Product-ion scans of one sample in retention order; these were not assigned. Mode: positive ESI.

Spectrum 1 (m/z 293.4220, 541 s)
|| M/Z || INTENSITY ||
|| 109.069 || 32 ||
|| 137.043 || 83 ||
|| 147.132 || 7 ||
|| 149.096 || 5 ||
|| 155.058 || 6 ||
|| 159.110 || 7 ||
|| 163.091 || 5 ||
|| 165.109 || 55 ||
|| 166.063 || 7 ||
|| 173.011 || 10 ||
|| 183.080 || 7 ||
|| 191.108 || 8 ||
|| 215.152 || 11 ||
|| 229.206 || 7 ||
|| 239.213 || 17 ||
|| 257.194 || 24 ||
|| 275.165 || 100 ||
|| 276.188 || 14 ||

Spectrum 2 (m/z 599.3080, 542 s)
|| M/Z || INTENSITY ||
|| 499.239 || 16 ||
|| 501.162 || 23 ||
|| 511.191 || 19 ||
|| 513.286 || 17 ||
|| 537.179 || 27 ||
|| 538.224 || 20 ||
|| 540.028 || 23 ||
|| 552.335 || 17 ||
|| 555.253 || 51 ||
|| 556.234 || 25 ||
|| 564.224 || 19 ||
|| 567.430 || 20 ||
|| 579.349 || 56 ||
|| 579.869 || 17 ||
|| 580.188 || 28 ||
|| 581.289 || 100 ||
|| 582.078 || 22 ||
|| 582.389 || 51 ||

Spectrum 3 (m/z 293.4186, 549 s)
|| M/Z || INTENSITY ||
|| 109.064 || 27 ||
|| 121.158 || 6 ||
|| 137.061 || 84 ||
|| 147.089 || 8 ||
|| 155.021 || 11 ||
|| 159.069 || 7 ||
|| 161.160 || 6 ||
|| 165.086 || 49 ||
|| 173.080 || 9 ||
|| 177.109 || 7 ||
|| 191.066 || 6 ||
|| 201.102 || 8 ||
|| 215.114 || 7 ||
|| 229.134 || 7 ||
|| 239.119 || 18 ||
|| 257.154 || 22 ||
|| 275.136 || 100 ||
|| 276.212 || 11 ||

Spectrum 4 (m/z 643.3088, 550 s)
|| M/Z || INTENSITY ||
|| 331.051 || 16 ||
|| 333.222 || 33 ||
|| 423.187 || 16 ||
|| 495.181 || 18 ||
|| 511.261 || 27 ||
|| 556.269 || 22 ||
|| 581.363 || 20 ||
|| 598.313 || 19 ||
|| 599.218 || 100 ||
|| 600.197 || 22 ||
|| 600.953 || 16 ||
|| 609.301 || 19 ||
|| 623.289 || 47 ||
|| 624.329 || 82 ||
|| 624.939 || 47 ||
|| 625.279 || 69 ||
|| 626.362 || 46 ||
|| 641.297 || 19 ||

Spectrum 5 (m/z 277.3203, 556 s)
|| M/Z || INTENSITY ||
|| 121.120 || 21 ||
|| 135.110 || 18 ||
|| 147.053 || 16 ||
|| 149.091 || 16 ||
|| 161.137 || 15 ||
|| 163.125 || 18 ||
|| 171.099 || 19 ||
|| 175.128 || 26 ||
|| 185.071 || 15 ||
|| 189.123 || 24 ||
|| 193.089 || 26 ||
|| 207.095 || 57 ||
|| 217.158 || 66 ||
|| 221.157 || 29 ||
|| 231.197 || 31 ||
|| 241.153 || 89 ||
|| 242.193 || 15 ||
|| 259.165 || 100 ||

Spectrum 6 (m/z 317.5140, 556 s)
|| M/Z || INTENSITY ||
|| 101.897 || 8 ||
|| 106.072 || 9 ||
|| 109.078 || 10 ||
|| 120.141 || 11 ||
|| 158.991 || 9 ||
|| 181.022 || 9 ||
|| 264.104 || 11 ||
|| 265.217 || 13 ||
|| 272.959 || 12 ||
|| 280.179 || 11 ||
|| 282.247 || 100 ||
|| 297.272 || 9 ||
|| 297.946 || 16 ||
|| 298.318 || 41 ||
|| 299.181 || 50 ||
|| 300.231 || 73 ||
|| 307.162 || 14 ||
|| 310.928 || 11 ||

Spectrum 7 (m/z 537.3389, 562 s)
|| M/Z || INTENSITY ||
|| 346.106 || 3 ||
|| 387.046 || 20 ||
|| 388.031 || 4 ||
|| 455.051 || 3 ||
|| 460.982 || 3 ||
|| 463.015 || 4 ||
|| 477.127 || 4 ||
|| 478.082 || 4 ||
|| 492.102 || 2 ||
|| 493.069 || 43 ||
|| 494.061 || 13 ||
|| 495.105 || 4 ||
|| 505.017 || 100 ||
|| 506.023 || 58 ||
|| 507.023 || 19 ||
|| 508.055 || 3 ||
|| 509.049 || 6 ||
|| 522.020 || 9 ||

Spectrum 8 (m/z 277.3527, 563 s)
|| M/Z || INTENSITY ||
|| 107.063 || 35 ||
|| 119.098 || 26 ||
|| 121.116 || 41 ||
|| 135.158 || 67 ||
|| 147.064 || 54 ||
|| 149.159 || 100 ||
|| 161.102 || 40 ||
|| 163.145 || 55 ||
|| 171.094 || 27 ||
|| 175.117 || 41 ||
|| 177.157 || 36 ||
|| 181.107 || 31 ||
|| 207.135 || 41 ||
|| 217.167 || 34 ||
|| 221.062 || 48 ||
|| 241.163 || 85 ||
|| 257.154 || 27 ||
|| 259.170 || 98 ||

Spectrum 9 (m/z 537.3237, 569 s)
|| M/Z || INTENSITY ||
|| 235.087 || 8 ||
|| 369.054 || 10 ||
|| 387.038 || 26 ||
|| 477.074 || 8 ||
|| 478.058 || 6 ||
|| 492.119 || 8 ||
|| 493.038 || 60 ||
|| 494.044 || 12 ||
|| 495.099 || 6 ||
|| 505.013 || 100 ||
|| 506.025 || 67 ||
|| 507.100 || 15 ||
|| 509.031 || 7 ||
|| 518.344 || 15 ||
|| 519.088 || 9 ||
|| 519.293 || 8 ||
|| 520.210 || 13 ||
|| 522.016 || 8 ||

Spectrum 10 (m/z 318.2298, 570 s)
|| M/Z || INTENSITY ||
|| 121.133 || 2 ||
|| 135.085 || 2 ||
|| 165.042 || 1 ||
|| 252.285 || 4 ||
|| 254.262 || 2 ||
|| 264.194 || 4 ||
|| 265.256 || 5 ||
|| 266.238 || 2 ||
|| 277.804 || 1 ||
|| 282.253 || 56 ||
|| 283.318 || 9 ||
|| 299.270 || 1 ||
|| 300.265 || 100 ||
|| 301.221 || 14 ||

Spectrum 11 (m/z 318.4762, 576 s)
|| M/Z || INTENSITY ||
|| 106.037 || 2 ||
|| 107.072 || 1 ||
|| 123.050 || 2 ||
|| 221.209 || 1 ||
|| 247.203 || 1 ||
|| 252.210 || 3 ||
|| 264.168 || 4 ||
|| 265.151 || 6 ||
|| 270.248 || 8 ||
|| 282.228 || 63 ||
|| 283.181 || 11 ||
|| 289.168 || 1 ||
|| 299.136 || 4 ||
|| 300.235 || 100 ||
|| 301.227 || 27 ||

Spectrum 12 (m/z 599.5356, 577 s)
|| M/Z || INTENSITY ||
|| 201.056 || 62 ||
|| 251.100 || 18 ||
|| 255.147 || 25 ||
|| 329.091 || 43 ||
|| 333.172 || 20 ||
|| 383.144 || 33 ||
|| 391.176 || 27 ||
|| 392.088 || 15 ||
|| 401.157 || 100 ||
|| 511.229 || 20 ||
|| 537.197 || 20 ||
|| 544.491 || 20 ||
|| 555.228 || 43 ||
|| 580.260 || 40 ||
|| 581.013 || 71 ||
|| 581.317 || 44 ||
|| 582.080 || 53 ||
|| 583.257 || 61 ||

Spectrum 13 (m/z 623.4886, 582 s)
|| M/Z || INTENSITY ||
|| 369.145 || 54 ||
|| 370.077 || 9 ||
|| 423.191 || 100 ||
|| 424.133 || 17 ||
|| 441.176 || 15 ||
|| 477.181 || 24 ||
|| 495.296 || 46 ||
|| 496.076 || 8 ||
|| 512.307 || 28 ||
|| 513.296 || 10 ||
|| 551.198 || 56 ||
|| 551.990 || 7 ||
|| 552.177 || 7 ||
|| 567.131 || 10 ||
|| 569.217 || 70 ||
|| 569.961 || 9 ||
|| 570.258 || 13 ||
|| 606.255 || 11 ||

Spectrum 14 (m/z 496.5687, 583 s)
|| M/Z || INTENSITY ||
|| 200.127 || 2 ||
|| 236.148 || 10 ||
|| 478.333 || 100 ||
|| 479.329 || 32 ||
|| 480.268 || 5 ||

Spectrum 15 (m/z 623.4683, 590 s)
|| M/Z || INTENSITY ||
|| 369.128 || 34 ||
|| 375.167 || 24 ||
|| 423.168 || 100 ||
|| 442.238 || 25 ||
|| 477.250 || 28 ||
|| 478.442 || 23 ||
|| 494.263 || 24 ||
|| 495.281 || 35 ||
|| 512.385 || 96 ||
|| 551.152 || 58 ||
|| 552.048 || 39 ||
|| 569.161 || 58 ||
|| 578.265 || 25 ||
|| 591.296 || 28 ||
|| 604.279 || 72 ||
|| 605.033 || 40 ||
|| 605.290 || 31 ||
|| 606.294 || 67 ||

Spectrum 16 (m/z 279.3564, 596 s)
|| M/Z || INTENSITY ||
|| 109.125 || 20 ||
|| 121.105 || 26 ||
|| 123.105 || 21 ||
|| 135.140 || 23 ||
|| 137.169 || 19 ||
|| 149.110 || 29 ||
|| 151.095 || 26 ||
|| 161.085 || 20 ||
|| 163.118 || 25 ||
|| 165.136 || 20 ||
|| 173.143 || 36 ||
|| 177.075 || 23 ||
|| 187.139 || 21 ||
|| 209.107 || 20 ||
|| 219.219 || 20 ||
|| 223.119 || 23 ||
|| 243.193 || 100 ||
|| 261.171 || 92 ||

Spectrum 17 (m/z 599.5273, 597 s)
|| M/Z || INTENSITY ||
|| 277.230 || 12 ||
|| 330.203 || 19 ||
|| 332.149 || 16 ||
|| 333.246 || 15 ||
|| 423.209 || 14 ||
|| 488.238 || 100 ||
|| 489.227 || 31 ||
|| 511.190 || 28 ||
|| 537.280 || 20 ||
|| 555.272 || 20 ||
|| 557.133 || 26 ||
|| 563.233 || 12 ||
|| 580.176 || 32 ||
|| 580.342 || 12 ||
|| 581.282 || 55 ||
|| 582.281 || 27 ||
|| 582.971 || 18 ||
|| 583.335 || 20 ||

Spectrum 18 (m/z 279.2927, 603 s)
|| M/Z || INTENSITY ||
|| 109.108 || 26 ||
|| 131.093 || 33 ||
|| 135.159 || 42 ||
|| 145.122 || 23 ||
|| 149.104 || 67 ||
|| 151.075 || 23 ||
|| 153.048 || 28 ||
|| 159.080 || 28 ||
|| 163.072 || 44 ||
|| 173.094 || 34 ||
|| 181.189 || 34 ||
|| 195.123 || 36 ||
|| 219.199 || 35 ||
|| 223.112 || 25 ||
|| 243.153 || 99 ||
|| 259.147 || 25 ||
|| 261.170 || 100 ||
|| 262.177 || 23 ||

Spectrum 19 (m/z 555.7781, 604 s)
|| M/Z || INTENSITY ||
|| 449.316 || 12 ||
|| 467.188 || 13 ||
|| 490.052 || 11 ||
|| 495.316 || 13 ||
|| 509.014 || 100 ||
|| 510.040 || 41 ||
|| 510.995 || 22 ||
|| 512.182 || 19 ||
|| 518.336 || 13 ||
|| 519.024 || 11 ||
|| 519.777 || 13 ||
|| 536.238 || 26 ||
|| 536.414 || 10 ||
|| 537.060 || 33 ||
|| 537.293 || 41 ||
|| 538.068 || 35 ||
|| 538.339 || 19 ||
|| 539.147 || 20 ||

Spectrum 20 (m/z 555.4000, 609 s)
|| M/Z || INTENSITY ||
|| 269.034 || 8 ||
|| 331.140 || 6 ||
|| 405.067 || 43 ||
|| 430.020 || 7 ||
|| 431.034 || 100 ||
|| 431.987 || 32 ||
|| 475.021 || 10 ||
|| 491.267 || 8 ||
|| 494.119 || 5 ||
|| 499.063 || 8 ||
|| 510.065 || 8 ||
|| 511.176 || 14 ||
|| 513.055 || 7 ||
|| 526.228 || 6 ||
|| 536.252 || 15 ||
|| 537.047 || 27 ||
|| 538.292 || 12 ||
|| 539.279 || 11 ||

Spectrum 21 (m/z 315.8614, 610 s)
|| M/Z || INTENSITY ||
|| 128.053 || 16 ||
|| 155.083 || 33 ||
|| 162.990 || 26 ||
|| 187.122 || 55 ||
|| 239.178 || 18 ||
|| 244.117 || 21 ||
|| 252.069 || 46 ||
|| 256.272 || 41 ||
|| 270.295 || 40 ||
|| 271.241 || 26 ||
|| 273.116 || 39 ||
|| 281.084 || 74 ||
|| 287.072 || 36 ||
|| 288.116 || 18 ||
|| 296.312 || 100 ||
|| 297.107 || 47 ||
|| 297.284 || 47 ||
|| 298.192 || 39 ||

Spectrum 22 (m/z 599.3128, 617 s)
|| M/Z || INTENSITY ||
|| 245.072 || 31 ||
|| 274.028 || 20 ||
|| 317.147 || 18 ||
|| 333.168 || 100 ||
|| 334.140 || 19 ||
|| 421.254 || 20 ||
|| 537.281 || 23 ||
|| 538.249 || 20 ||
|| 553.149 || 24 ||
|| 555.237 || 46 ||
|| 556.232 || 25 ||
|| 579.461 || 25 ||
|| 580.371 || 48 ||
|| 581.263 || 66 ||
|| 582.342 || 69 ||
|| 582.957 || 21 ||
|| 583.358 || 21 ||
|| 589.616 || 29 ||

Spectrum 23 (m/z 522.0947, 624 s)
|| M/Z || INTENSITY ||
|| 184.030 || 88 ||
|| 185.094 || 3 ||
|| 356.250 || 3 ||
|| 379.212 || 4 ||
|| 417.290 || 25 ||
|| 418.289 || 9 ||
|| 419.331 || 3 ||
|| 433.275 || 100 ||
|| 434.277 || 23 ||
|| 435.163 || 4 ||
|| 461.221 || 11 ||
|| 462.296 || 7 ||
|| 502.352 || 3 ||
|| 504.292 || 83 ||
|| 505.271 || 19 ||
|| 505.409 || 3 ||
|| 508.897 || 5 ||
|| 511.553 || 3 ||

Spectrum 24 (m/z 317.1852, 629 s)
|| M/Z || INTENSITY ||
|| 128.022 || 15 ||
|| 135.081 || 22 ||
|| 144.990 || 11 ||
|| 175.084 || 20 ||
|| 195.066 || 40 ||
|| 227.959 || 46 ||
|| 244.083 || 18 ||
|| 253.209 || 17 ||
|| 254.178 || 14 ||
|| 269.156 || 29 ||
|| 281.897 || 19 ||
|| 296.335 || 11 ||
|| 297.178 || 50 ||
|| 297.963 || 22 ||
|| 298.198 || 100 ||
|| 299.153 || 13 ||
|| 299.973 || 27 ||
|| 300.306 || 35 ||

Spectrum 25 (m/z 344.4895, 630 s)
|| M/Z || INTENSITY ||
|| 102.128 || 34 ||
|| 120.112 || 90 ||
|| 121.140 || 4 ||
|| 186.163 || 2 ||
|| 240.160 || 4 ||
|| 241.260 || 5 ||
|| 271.179 || 3 ||
|| 282.268 || 14 ||
|| 284.178 || 3 ||
|| 297.304 || 3 ||
|| 299.082 || 4 ||
|| 300.280 || 100 ||
|| 301.348 || 8 ||
|| 302.241 || 2 ||
|| 308.307 || 6 ||
|| 309.360 || 4 ||
|| 326.252 || 14 ||
|| 342.116 || 5 ||

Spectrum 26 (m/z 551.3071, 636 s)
|| M/Z || INTENSITY ||
|| 360.043 || 7 ||
|| 401.060 || 21 ||
|| 402.091 || 6 ||
|| 491.062 || 5 ||
|| 492.137 || 4 ||
|| 504.014 || 4 ||
|| 506.163 || 4 ||
|| 507.102 || 28 ||
|| 508.051 || 9 ||
|| 509.059 || 4 ||
|| 519.031 || 100 ||
|| 520.033 || 56 ||
|| 521.006 || 15 ||
|| 523.086 || 5 ||
|| 533.199 || 10 ||
|| 534.194 || 4 ||
|| 536.025 || 11 ||
|| 537.024 || 5 ||

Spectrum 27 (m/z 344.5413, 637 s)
|| M/Z || INTENSITY ||
|| 102.088 || 51 ||
|| 117.865 || 4 ||
|| 120.113 || 83 ||
|| 121.070 || 8 ||
|| 137.000 || 4 ||
|| 159.084 || 5 ||
|| 186.179 || 7 ||
|| 240.180 || 21 ||
|| 268.242 || 7 ||
|| 281.022 || 5 ||
|| 281.309 || 4 ||
|| 282.259 || 15 ||
|| 296.055 || 4 ||
|| 300.344 || 100 ||
|| 301.199 || 17 ||
|| 326.185 || 23 ||
|| 337.085 || 7 ||
|| 339.929 || 5 ||

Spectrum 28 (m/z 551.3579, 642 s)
|| M/Z || INTENSITY ||
|| 345.034 || 3 ||
|| 360.074 || 9 ||
|| 383.024 || 4 ||
|| 401.065 || 16 ||
|| 402.133 || 4 ||
|| 491.115 || 5 ||
|| 492.090 || 3 ||
|| 504.051 || 4 ||
|| 507.097 || 13 ||
|| 508.083 || 4 ||
|| 508.956 || 2 ||
|| 519.059 || 100 ||
|| 520.037 || 51 ||
|| 521.013 || 12 ||
|| 522.053 || 2 ||
|| 533.286 || 4 ||
|| 536.024 || 8 ||
|| 537.050 || 2 ||

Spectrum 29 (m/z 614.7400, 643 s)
|| M/Z || INTENSITY ||
|| 227.153 || 4 ||
|| 228.276 || 3 ||
|| 257.036 || 4 ||
|| 301.033 || 7 ||
|| 358.996 || 3 ||
|| 436.293 || 12 ||
|| 533.237 || 12 ||
|| 534.307 || 7 ||
|| 549.775 || 4 ||
|| 567.290 || 4 ||
|| 578.382 || 6 ||
|| 580.370 || 3 ||
|| 583.678 || 3 ||
|| 595.259 || 14 ||
|| 596.280 || 100 ||
|| 597.175 || 32 ||
|| 597.390 || 8 ||
|| 598.354 || 14 ||

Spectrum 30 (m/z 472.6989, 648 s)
|| M/Z || INTENSITY ||
|| 170.162 || 3 ||
|| 180.122 || 2 ||
|| 198.142 || 26 ||
|| 199.053 || 3 ||
|| 216.121 || 100 ||
|| 217.114 || 9 ||
|| 282.297 || 7 ||
|| 283.354 || 2 ||
|| 300.240 || 12 ||
|| 301.284 || 3 ||
|| 358.149 || 3 ||
|| 436.408 || 6 ||
|| 437.371 || 3 ||
|| 453.150 || 4 ||
|| 454.347 || 45 ||
|| 455.354 || 12 ||
|| 456.240 || 6 ||
|| 456.451 || 3 ||

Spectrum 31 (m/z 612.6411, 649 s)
|| M/Z || INTENSITY ||
|| 257.058 || 46 ||
|| 258.069 || 8 ||
|| 266.234 || 15 ||
|| 267.291 || 4 ||
|| 273.025 || 13 ||
|| 294.247 || 11 ||
|| 297.062 || 14 ||
|| 301.005 || 4 ||
|| 312.164 || 9 ||
|| 340.224 || 7 ||
|| 358.043 || 34 ||
|| 359.065 || 7 ||
|| 566.243 || 100 ||
|| 567.250 || 35 ||
|| 568.243 || 8 ||
|| 594.215 || 30 ||
|| 595.239 || 12 ||
|| 596.249 || 5 ||

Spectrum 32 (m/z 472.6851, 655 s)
|| M/Z || INTENSITY ||
|| 172.074 || 2 ||
|| 198.161 || 18 ||
|| 199.180 || 4 ||
|| 208.031 || 8 ||
|| 209.086 || 2 ||
|| 216.131 || 100 ||
|| 217.099 || 14 ||
|| 282.254 || 5 ||
|| 300.274 || 7 ||
|| 301.225 || 3 ||
|| 339.266 || 4 ||
|| 426.327 || 2 ||
|| 436.326 || 7 ||
|| 437.253 || 2 ||
|| 453.216 || 3 ||
|| 454.353 || 51 ||
|| 455.363 || 16 ||
|| 456.309 || 10 ||

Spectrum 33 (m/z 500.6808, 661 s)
|| M/Z || INTENSITY ||
|| 144.123 || 1 ||
|| 236.122 || 10 ||
|| 438.423 || 1 ||
|| 482.363 || 100 ||
|| 483.362 || 29 ||
|| 484.365 || 8 ||

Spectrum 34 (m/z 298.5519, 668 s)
|| M/Z || INTENSITY ||
|| 236.198 || 7 ||
|| 241.052 || 44 ||
|| 243.146 || 100 ||
|| 244.272 || 88 ||
|| 268.204 || 12 ||
|| 278.272 || 70 ||

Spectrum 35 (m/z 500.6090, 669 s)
|| M/Z || INTENSITY ||
|| 144.113 || 2 ||
|| 236.089 || 10 ||
|| 237.125 || 3 ||
|| 482.340 || 100 ||
|| 482.866 || 1 ||
|| 483.352 || 38 ||
|| 484.322 || 6 ||
|| 484.441 || 1 ||

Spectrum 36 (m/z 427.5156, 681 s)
|| M/Z || INTENSITY ||
|| 171.065 || 10 ||
|| 203.137 || 8 ||
|| 207.121 || 9 ||
|| 239.163 || 13 ||
|| 267.151 || 9 ||
|| 285.126 || 33 ||
|| 297.171 || 11 ||
|| 303.162 || 24 ||
|| 307.146 || 15 ||
|| 309.241 || 10 ||
|| 321.198 || 9 ||
|| 339.180 || 19 ||
|| 381.268 || 14 ||
|| 391.260 || 18 ||
|| 392.312 || 11 ||
|| 408.261 || 39 ||
|| 409.260 || 100 ||
|| 410.253 || 23 ||

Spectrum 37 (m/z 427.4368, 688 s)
|| M/Z || INTENSITY ||
|| 247.111 || 12 ||
|| 255.180 || 21 ||
|| 267.159 || 12 ||
|| 283.120 || 30 ||
|| 285.164 || 25 ||
|| 301.133 || 78 ||
|| 302.174 || 21 ||
|| 303.196 || 22 ||
|| 309.281 || 16 ||
|| 337.196 || 11 ||
|| 381.263 || 13 ||
|| 389.334 || 12 ||
|| 390.328 || 13 ||
|| 391.309 || 22 ||
|| 407.235 || 57 ||
|| 408.270 || 55 ||
|| 409.260 || 100 ||
|| 410.209 || 20 ||

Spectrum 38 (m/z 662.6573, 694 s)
|| M/Z || INTENSITY ||
|| 196.067 || 3 ||
|| 218.102 || 15 ||
|| 219.018 || 1 ||
|| 236.079 || 3 ||
|| 336.114 || 91 ||
|| 337.166 || 20 ||
|| 338.109 || 3 ||
|| 354.139 || 12 ||
|| 355.188 || 2 ||
|| 449.225 || 31 ||
|| 450.217 || 9 ||
|| 467.239 || 2 ||
|| 481.222 || 2 ||
|| 549.245 || 100 ||
|| 550.236 || 28 ||
|| 551.258 || 3 ||
|| 625.141 || 1 ||
|| 628.351 || 2 ||

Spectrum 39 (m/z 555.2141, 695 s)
|| M/Z || INTENSITY ||
|| 343.981 || 2 ||
|| 371.230 || 5 ||
|| 405.056 || 36 ||
|| 406.054 || 7 ||
|| 430.087 || 2 ||
|| 431.007 || 100 ||
|| 431.993 || 19 ||
|| 433.020 || 3 ||
|| 455.064 || 2 ||
|| 493.109 || 2 ||
|| 495.012 || 2 ||
|| 505.025 || 3 ||
|| 516.773 || 2 ||
|| 535.403 || 3 ||
|| 536.278 || 5 ||
|| 537.021 || 10 ||
|| 538.197 || 8 ||
|| 539.099 || 2 ||

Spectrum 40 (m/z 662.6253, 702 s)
|| M/Z || INTENSITY ||
|| 218.086 || 17 ||
|| 336.105 || 71 ||
|| 337.101 || 11 ||
|| 338.225 || 7 ||
|| 354.093 || 6 ||
|| 449.235 || 26 ||
|| 450.218 || 8 ||
|| 467.288 || 7 ||
|| 481.268 || 5 ||
|| 543.423 || 8 ||
|| 549.268 || 100 ||
|| 550.235 || 19 ||
|| 551.268 || 8 ||
|| 603.029 || 5 ||
|| 627.283 || 7 ||
|| 644.331 || 7 ||
|| 645.295 || 10 ||
|| 646.320 || 6 ||

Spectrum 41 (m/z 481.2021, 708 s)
|| M/Z || INTENSITY ||
|| 283.020 || 2 ||
|| 297.022 || 1 ||
|| 353.149 || 21 ||
|| 354.195 || 6 ||
|| 355.189 || 85 ||
|| 356.178 || 17 ||
|| 371.193 || 100 ||
|| 372.149 || 15 ||
|| 373.165 || 3 ||
|| 374.241 || 1 ||
|| 383.302 || 2 ||
|| 423.289 || 2 ||
|| 461.247 || 6 ||
|| 461.492 || 1 ||
|| 462.180 || 2 ||
|| 463.199 || 5 ||
|| 464.309 || 3 ||
|| 465.343 || 2 ||

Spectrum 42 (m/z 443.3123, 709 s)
|| M/Z || INTENSITY ||
|| 255.148 || 4 ||
|| 283.135 || 7 ||
|| 299.139 || 7 ||
|| 301.134 || 15 ||
|| 313.235 || 4 ||
|| 315.229 || 6 ||
|| 317.172 || 4 ||
|| 355.178 || 5 ||
|| 379.329 || 5 ||
|| 381.304 || 4 ||
|| 395.306 || 4 ||
|| 397.276 || 8 ||
|| 405.323 || 5 ||
|| 407.279 || 15 ||
|| 423.274 || 34 ||
|| 424.280 || 19 ||
|| 425.266 || 100 ||
|| 426.246 || 18 ||

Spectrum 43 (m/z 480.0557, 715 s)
|| M/Z || INTENSITY ||
|| 339.233 || 5 ||
|| 351.059 || 3 ||
|| 353.090 || 11 ||
|| 355.174 || 100 ||
|| 356.131 || 9 ||
|| 371.187 || 52 ||
|| 372.154 || 12 ||
|| 391.330 || 3 ||
|| 419.293 || 4 ||
|| 420.255 || 5 ||
|| 435.100 || 3 ||
|| 436.235 || 4 ||
|| 437.216 || 3 ||
|| 444.299 || 3 ||
|| 460.232 || 10 ||
|| 461.207 || 13 ||
|| 462.260 || 26 ||
|| 463.281 || 18 ||

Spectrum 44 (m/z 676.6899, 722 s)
|| M/Z || INTENSITY ||
|| 218.108 || 14 ||
|| 232.113 || 9 ||
|| 236.091 || 6 ||
|| 336.118 || 89 ||
|| 337.162 || 19 ||
|| 350.147 || 47 ||
|| 351.167 || 10 ||
|| 354.138 || 9 ||
|| 368.182 || 4 ||
|| 449.201 || 14 ||
|| 450.246 || 4 ||
|| 463.249 || 32 ||
|| 464.242 || 7 ||
|| 549.254 || 53 ||
|| 550.237 || 9 ||
|| 563.241 || 100 ||
|| 564.263 || 24 ||
|| 565.251 || 5 ||

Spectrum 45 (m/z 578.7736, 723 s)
|| M/Z || INTENSITY ||
|| 283.320 || 2 ||
|| 284.294 || 4 ||
|| 294.146 || 2 ||
|| 310.244 || 3 ||
|| 505.493 || 2 ||
|| 514.510 || 8 ||
|| 515.431 || 2 ||
|| 516.487 || 3 ||
|| 532.471 || 88 ||
|| 533.473 || 38 ||
|| 534.440 || 12 ||
|| 542.408 || 2 ||
|| 543.420 || 2 ||
|| 550.445 || 100 ||
|| 551.442 || 36 ||
|| 552.454 || 6 ||
|| 560.404 || 6 ||
|| 562.491 || 8 ||

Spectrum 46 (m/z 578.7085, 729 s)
|| M/Z || INTENSITY ||
|| 197.084 || 3 ||
|| 284.213 || 5 ||
|| 308.192 || 4 ||
|| 312.168 || 4 ||
|| 353.156 || 3 ||
|| 514.355 || 9 ||
|| 515.394 || 4 ||
|| 532.481 || 97 ||
|| 533.415 || 30 ||
|| 534.502 || 13 ||
|| 542.429 || 5 ||
|| 550.423 || 100 ||
|| 551.411 || 33 ||
|| 552.403 || 7 ||
|| 559.465 || 5 ||
|| 560.481 || 18 ||
|| 561.325 || 14 ||
|| 562.393 || 10 ||

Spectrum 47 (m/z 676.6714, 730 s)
|| M/Z || INTENSITY ||
|| 336.142 || 84 ||
|| 337.183 || 14 ||
|| 350.150 || 38 ||
|| 351.154 || 11 ||
|| 368.131 || 8 ||
|| 449.212 || 10 ||
|| 463.238 || 23 ||
|| 481.298 || 8 ||
|| 549.274 || 43 ||
|| 550.216 || 9 ||
|| 563.317 || 100 ||
|| 564.273 || 22 ||
|| 565.278 || 5 ||
|| 640.210 || 5 ||
|| 657.280 || 6 ||
|| 658.417 || 7 ||
|| 659.328 || 7 ||
|| 660.414 || 6 ||

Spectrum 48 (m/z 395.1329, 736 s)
|| M/Z || INTENSITY ||
|| 201.079 || 9 ||
|| 227.164 || 14 ||
|| 237.123 || 11 ||
|| 241.209 || 16 ||
|| 251.122 || 29 ||
|| 265.137 || 16 ||
|| 267.172 || 29 ||
|| 268.182 || 19 ||
|| 269.169 || 32 ||
|| 293.203 || 22 ||
|| 297.250 || 12 ||
|| 307.242 || 21 ||
|| 311.202 || 91 ||
|| 325.226 || 15 ||
|| 335.166 || 16 ||
|| 375.274 || 50 ||
|| 376.240 || 19 ||
|| 377.294 || 100 ||

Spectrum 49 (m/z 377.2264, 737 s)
|| M/Z || INTENSITY ||
|| 155.137 || 17 ||
|| 157.102 || 92 ||
|| 159.106 || 94 ||
|| 171.067 || 81 ||
|| 183.087 || 19 ||
|| 185.056 || 30 ||
|| 197.120 || 40 ||
|| 209.120 || 23 ||
|| 223.113 || 19 ||
|| 237.133 || 22 ||
|| 249.134 || 100 ||
|| 250.082 || 49 ||
|| 251.145 || 97 ||
|| 252.175 || 28 ||
|| 253.070 || 48 ||
|| 263.205 || 15 ||
|| 291.130 || 15 ||
|| 293.147 || 28 ||

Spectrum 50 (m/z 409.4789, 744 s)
|| M/Z || INTENSITY ||
|| 183.045 || 14 ||
|| 211.120 || 30 ||
|| 228.089 || 15 ||
|| 249.168 || 20 ||
|| 251.213 || 16 ||
|| 265.079 || 21 ||
|| 267.099 || 34 ||
|| 269.129 || 50 ||
|| 284.157 || 20 ||
|| 285.146 || 40 ||
|| 307.090 || 14 ||
|| 311.148 || 29 ||
|| 339.169 || 28 ||
|| 351.225 || 30 ||
|| 373.257 || 22 ||
|| 381.271 || 39 ||
|| 390.227 || 22 ||
|| 391.231 || 100 ||

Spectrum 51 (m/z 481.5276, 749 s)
|| M/Z || INTENSITY ||
|| 325.060 || 1 ||
|| 355.173 || 100 ||
|| 356.164 || 22 ||
|| 357.201 || 2 ||
|| 422.251 || 1 ||
|| 444.241 || 1 ||
|| 453.316 || 13 ||
|| 463.242 || 1 ||
|| 464.272 || 1 ||

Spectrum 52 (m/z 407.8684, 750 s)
|| M/Z || INTENSITY ||
|| 189.045 || 21 ||
|| 223.039 || 18 ||
|| 225.000 || 50 ||
|| 226.065 || 17 ||
|| 237.078 || 64 ||
|| 251.070 || 17 ||
|| 263.115 || 100 ||
|| 264.076 || 32 ||
|| 265.097 || 42 ||
|| 281.102 || 27 ||
|| 282.117 || 42 ||
|| 283.057 || 33 ||
|| 285.110 || 17 ||
|| 311.156 || 19 ||
|| 319.163 || 34 ||
|| 389.228 || 61 ||
|| 390.222 || 26 ||
|| 391.261 || 29 ||

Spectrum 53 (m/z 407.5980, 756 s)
|| M/Z || INTENSITY ||
|| 173.111 || 12 ||
|| 199.092 || 13 ||
|| 225.058 || 9 ||
|| 237.094 || 7 ||
|| 253.106 || 6 ||
|| 263.099 || 100 ||
|| 264.116 || 48 ||
|| 265.127 || 67 ||
|| 266.153 || 6 ||
|| 281.086 || 13 ||
|| 283.162 || 7 ||
|| 305.188 || 6 ||
|| 319.178 || 13 ||
|| 337.242 || 10 ||
|| 371.200 || 6 ||
|| 389.235 || 35 ||
|| 390.263 || 7 ||
|| 391.303 || 23 ||

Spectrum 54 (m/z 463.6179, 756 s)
|| M/Z || INTENSITY ||
|| 144.084 || 1 ||
|| 147.084 || 1 ||
|| 311.369 || 1 ||
|| 318.163 || 1 ||
|| 355.176 || 100 ||
|| 356.173 || 24 ||
|| 357.236 || 2 ||
|| 384.420 || 1 ||
|| 398.332 || 2 ||
|| 419.184 || 3 ||
|| 445.232 || 13 ||
|| 446.264 || 7 ||
|| 447.280 || 11 ||
|| 454.178 || 1 ||

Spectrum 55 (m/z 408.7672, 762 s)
|| M/Z || INTENSITY ||
|| 161.095 || 20 ||
|| 169.121 || 13 ||
|| 171.107 || 18 ||
|| 207.076 || 12 ||
|| 211.128 || 25 ||
|| 225.110 || 21 ||
|| 229.107 || 100 ||
|| 230.147 || 15 ||
|| 231.152 || 20 ||
|| 263.126 || 27 ||
|| 265.124 || 17 ||
|| 267.116 || 39 ||
|| 283.115 || 18 ||
|| 339.143 || 27 ||
|| 351.267 || 19 ||
|| 373.253 || 13 ||
|| 389.214 || 16 ||
|| 391.249 || 52 ||

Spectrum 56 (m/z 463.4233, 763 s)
|| M/Z || INTENSITY ||
|| 270.051 || 3 ||
|| 306.054 || 3 ||
|| 309.266 || 8 ||
|| 318.157 || 7 ||
|| 336.203 || 2 ||
|| 337.085 || 3 ||
|| 339.421 || 4 ||
|| 351.240 || 3 ||
|| 355.192 || 100 ||
|| 356.174 || 20 ||
|| 383.274 || 3 ||
|| 384.233 || 3 ||
|| 418.268 || 3 ||
|| 435.262 || 3 ||
|| 444.339 || 5 ||
|| 445.257 || 34 ||
|| 446.242 || 7 ||
|| 447.230 || 47 ||

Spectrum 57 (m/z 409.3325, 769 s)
|| M/Z || INTENSITY ||
|| 209.142 || 18 ||
|| 227.127 || 20 ||
|| 229.106 || 18 ||
|| 243.155 || 23 ||
|| 249.149 || 21 ||
|| 257.107 || 16 ||
|| 265.150 || 28 ||
|| 266.160 || 14 ||
|| 267.129 || 65 ||
|| 281.115 || 13 ||
|| 283.168 || 43 ||
|| 284.152 || 100 ||
|| 285.129 || 85 ||
|| 351.216 || 15 ||
|| 365.299 || 18 ||
|| 389.234 || 25 ||
|| 391.290 || 53 ||
|| 392.265 || 13 ||

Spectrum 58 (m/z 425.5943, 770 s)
|| M/Z || INTENSITY ||
|| 189.099 || 14 ||
|| 231.059 || 9 ||
|| 255.199 || 7 ||
|| 267.031 || 5 ||
|| 283.089 || 10 ||
|| 285.185 || 9 ||
|| 299.107 || 6 ||
|| 301.153 || 6 ||
|| 339.168 || 6 ||
|| 365.261 || 6 ||
|| 379.238 || 10 ||
|| 381.300 || 7 ||
|| 389.225 || 9 ||
|| 391.255 || 12 ||
|| 397.318 || 6 ||
|| 407.246 || 100 ||
|| 408.247 || 45 ||
|| 409.286 || 52 ||

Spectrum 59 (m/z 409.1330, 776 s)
|| M/Z || INTENSITY ||
|| 172.983 || 17 ||
|| 223.085 || 17 ||
|| 225.100 || 40 ||
|| 227.170 || 16 ||
|| 239.120 || 15 ||
|| 263.112 || 21 ||
|| 265.181 || 32 ||
|| 267.140 || 78 ||
|| 268.124 || 14 ||
|| 281.230 || 15 ||
|| 283.146 || 34 ||
|| 284.191 || 87 ||
|| 285.166 || 79 ||
|| 365.268 || 28 ||
|| 389.254 || 78 ||
|| 390.202 || 31 ||
|| 391.288 || 100 ||
|| 392.251 || 30 ||

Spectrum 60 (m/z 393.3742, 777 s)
|| M/Z || INTENSITY ||
|| 223.103 || 6 ||
|| 227.076 || 10 ||
|| 239.091 || 6 ||
|| 249.133 || 16 ||
|| 251.133 || 6 ||
|| 265.114 || 7 ||
|| 267.126 || 44 ||
|| 268.124 || 6 ||
|| 291.156 || 9 ||
|| 295.137 || 6 ||
|| 305.205 || 13 ||
|| 307.191 || 5 ||
|| 309.183 || 13 ||
|| 323.179 || 7 ||
|| 373.260 || 10 ||
|| 374.298 || 5 ||
|| 375.271 || 100 ||
|| 376.249 || 20 ||

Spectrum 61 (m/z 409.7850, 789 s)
|| M/Z || INTENSITY ||
|| 125.090 || 62 ||
|| 173.120 || 21 ||
|| 213.052 || 24 ||
|| 223.095 || 15 ||
|| 225.141 || 16 ||
|| 247.125 || 15 ||
|| 249.052 || 28 ||
|| 265.119 || 50 ||
|| 266.078 || 14 ||
|| 267.133 || 49 ||
|| 303.245 || 14 ||
|| 307.167 || 20 ||
|| 321.167 || 41 ||
|| 322.228 || 20 ||
|| 381.316 || 14 ||
|| 391.316 || 69 ||
|| 392.231 || 21 ||
|| 393.242 || 100 ||

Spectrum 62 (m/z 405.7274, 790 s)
|| M/Z || INTENSITY ||
|| 173.093 || 21 ||
|| 221.001 || 18 ||
|| 223.069 || 57 ||
|| 225.031 || 23 ||
|| 235.102 || 28 ||
|| 237.087 || 46 ||
|| 253.105 || 24 ||
|| 261.083 || 23 ||
|| 263.100 || 100 ||
|| 265.110 || 28 ||
|| 277.169 || 83 ||
|| 279.074 || 59 ||
|| 280.087 || 61 ||
|| 281.112 || 83 ||
|| 283.105 || 53 ||
|| 347.161 || 31 ||
|| 363.206 || 20 ||
|| 365.238 || 31 ||

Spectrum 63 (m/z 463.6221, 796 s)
|| M/Z || INTENSITY ||
|| 190.053 || 3 ||
|| 199.099 || 3 ||
|| 271.246 || 3 ||
|| 321.109 || 2 ||
|| 337.115 || 5 ||
|| 355.182 || 100 ||
|| 356.195 || 29 ||
|| 357.274 || 30 ||
|| 365.116 || 4 ||
|| 377.194 || 4 ||
|| 405.202 || 3 ||
|| 419.277 || 6 ||
|| 421.249 || 2 ||
|| 429.057 || 2 ||
|| 444.248 || 6 ||
|| 445.217 || 36 ||
|| 446.335 || 15 ||
|| 447.333 || 16 ||

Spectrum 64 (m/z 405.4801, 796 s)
|| M/Z || INTENSITY ||
|| 189.140 || 21 ||
|| 195.064 || 28 ||
|| 201.025 || 23 ||
|| 207.136 || 23 ||
|| 223.064 || 32 ||
|| 225.060 || 32 ||
|| 253.146 || 27 ||
|| 255.097 || 63 ||
|| 263.130 || 60 ||
|| 265.131 || 26 ||
|| 268.160 || 57 ||
|| 279.089 || 25 ||
|| 280.050 || 28 ||
|| 281.113 || 56 ||
|| 282.130 || 22 ||
|| 283.079 || 56 ||
|| 365.226 || 100 ||
|| 389.250 || 26 ||

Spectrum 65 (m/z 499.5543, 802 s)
|| M/Z || INTENSITY ||
|| 242.249 || 100 ||
|| 243.212 || 17 ||
|| 283.246 || 11 ||
|| 300.247 || 29 ||
|| 375.257 || 9 ||
|| 423.285 || 16 ||
|| 425.293 || 7 ||
|| 426.394 || 8 ||
|| 430.354 || 18 ||
|| 453.242 || 7 ||
|| 454.320 || 11 ||
|| 463.215 || 10 ||
|| 465.369 || 10 ||
|| 480.355 || 25 ||
|| 481.267 || 30 ||
|| 482.231 || 11 ||
|| 482.457 || 11 ||
|| 483.378 || 10 ||

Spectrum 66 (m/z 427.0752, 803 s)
|| M/Z || INTENSITY ||
|| 255.130 || 13 ||
|| 281.169 || 8 ||
|| 283.140 || 18 ||
|| 285.138 || 20 ||
|| 299.110 || 10 ||
|| 301.174 || 16 ||
|| 303.111 || 8 ||
|| 339.212 || 9 ||
|| 379.293 || 14 ||
|| 381.337 || 14 ||
|| 383.205 || 8 ||
|| 391.214 || 18 ||
|| 397.260 || 10 ||
|| 399.203 || 9 ||
|| 407.313 || 77 ||
|| 408.265 || 20 ||
|| 409.275 || 100 ||
|| 410.286 || 14 ||

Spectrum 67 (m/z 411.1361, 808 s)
|| M/Z || INTENSITY ||
|| 227.153 || 37 ||
|| 249.129 || 27 ||
|| 267.113 || 71 ||
|| 269.153 || 44 ||
|| 277.172 || 26 ||
|| 283.160 || 26 ||
|| 285.166 || 82 ||
|| 287.153 || 73 ||
|| 309.172 || 29 ||
|| 313.242 || 28 ||
|| 315.187 || 34 ||
|| 323.223 || 27 ||
|| 327.200 || 29 ||
|| 341.207 || 47 ||
|| 375.231 || 36 ||
|| 391.271 || 57 ||
|| 393.277 || 100 ||
|| 394.275 || 35 ||

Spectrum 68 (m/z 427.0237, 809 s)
|| M/Z || INTENSITY ||
|| 255.155 || 6 ||
|| 267.117 || 14 ||
|| 283.134 || 7 ||
|| 285.148 || 23 ||
|| 301.174 || 7 ||
|| 303.199 || 8 ||
|| 311.108 || 10 ||
|| 325.198 || 11 ||
|| 339.183 || 8 ||
|| 379.309 || 10 ||
|| 381.324 || 11 ||
|| 383.271 || 8 ||
|| 391.262 || 26 ||
|| 392.339 || 6 ||
|| 407.282 || 42 ||
|| 408.266 || 15 ||
|| 409.287 || 100 ||
|| 410.295 || 32 ||

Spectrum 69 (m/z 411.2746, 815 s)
|| M/Z || INTENSITY ||
|| 172.111 || 45 ||
|| 173.078 || 36 ||
|| 191.103 || 21 ||
|| 229.101 || 19 ||
|| 241.162 || 21 ||
|| 251.114 || 21 ||
|| 265.167 || 22 ||
|| 267.135 || 31 ||
|| 269.168 || 60 ||
|| 285.167 || 81 ||
|| 287.153 || 29 ||
|| 341.211 || 30 ||
|| 353.267 || 100 ||
|| 373.230 || 30 ||
|| 391.242 || 56 ||
|| 392.236 || 28 ||
|| 393.247 || 75 ||
|| 394.331 || 24 ||

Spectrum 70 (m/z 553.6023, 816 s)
|| M/Z || INTENSITY ||
|| 273.057 || 100 ||
|| 274.062 || 14 ||
|| 275.074 || 6 ||
|| 364.399 || 5 ||
|| 411.272 || 4 ||
|| 422.180 || 5 ||
|| 425.361 || 6 ||
|| 429.215 || 12 ||
|| 439.352 || 11 ||
|| 447.238 || 5 ||
|| 448.353 || 9 ||
|| 498.148 || 5 ||
|| 508.473 || 4 ||
|| 510.251 || 4 ||
|| 534.359 || 4 ||
|| 535.374 || 5 ||
|| 536.334 || 5 ||
|| 539.898 || 7 ||

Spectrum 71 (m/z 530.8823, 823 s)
|| M/Z || INTENSITY ||
|| 205.053 || 3 ||
|| 206.953 || 3 ||
|| 210.115 || 3 ||
|| 233.066 || 15 ||
|| 251.090 || 100 ||
|| 251.966 || 11 ||
|| 252.161 || 2 ||
|| 441.315 || 9 ||
|| 453.240 || 2 ||
|| 469.319 || 6 ||
|| 486.241 || 3 ||
|| 495.342 || 3 ||
|| 496.338 || 2 ||
|| 511.315 || 4 ||
|| 512.307 || 3 ||
|| 513.301 || 16 ||
|| 514.290 || 7 ||
|| 529.317 || 74 ||

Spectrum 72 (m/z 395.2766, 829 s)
|| M/Z || INTENSITY ||
|| 241.122 || 15 ||
|| 251.146 || 33 ||
|| 253.187 || 10 ||
|| 267.164 || 19 ||
|| 268.186 || 35 ||
|| 269.191 || 53 ||
|| 271.197 || 12 ||
|| 293.210 || 40 ||
|| 294.200 || 10 ||
|| 307.198 || 18 ||
|| 311.199 || 100 ||
|| 312.180 || 19 ||
|| 325.193 || 16 ||
|| 335.261 || 16 ||
|| 375.273 || 33 ||
|| 376.248 || 10 ||
|| 377.294 || 87 ||
|| 378.282 || 31 ||

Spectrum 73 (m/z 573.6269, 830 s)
|| M/Z || INTENSITY ||
|| 274.160 || 45 ||
|| 291.102 || 49 ||
|| 293.143 || 35 ||
|| 375.216 || 30 ||
|| 433.358 || 56 ||
|| 445.188 || 33 ||
|| 493.266 || 37 ||
|| 513.419 || 46 ||
|| 528.215 || 39 ||
|| 529.322 || 75 ||
|| 536.270 || 47 ||
|| 538.370 || 34 ||
|| 554.244 || 47 ||
|| 554.436 || 70 ||
|| 555.361 || 100 ||
|| 556.240 || 84 ||
|| 556.433 || 49 ||
|| 557.376 || 84 ||

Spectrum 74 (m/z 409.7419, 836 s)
|| M/Z || INTENSITY ||
|| 133.077 || 7 ||
|| 189.066 || 18 ||
|| 203.117 || 5 ||
|| 217.076 || 6 ||
|| 229.052 || 6 ||
|| 257.155 || 6 ||
|| 267.152 || 10 ||
|| 269.143 || 10 ||
|| 283.123 || 20 ||
|| 284.170 || 8 ||
|| 285.129 || 100 ||
|| 286.130 || 12 ||
|| 297.139 || 6 ||
|| 311.099 || 7 ||
|| 321.173 || 5 ||
|| 339.187 || 29 ||
|| 340.192 || 8 ||
|| 391.244 || 16 ||

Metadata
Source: Fungi
Instrument: amaZon X
Preparation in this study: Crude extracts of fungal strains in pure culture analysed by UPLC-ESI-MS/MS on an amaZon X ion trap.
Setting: root endosphere isolate
Method: UPLC-ESI-MS/MS, amaZon X
Material: crude extract of pure fungal culture
Title: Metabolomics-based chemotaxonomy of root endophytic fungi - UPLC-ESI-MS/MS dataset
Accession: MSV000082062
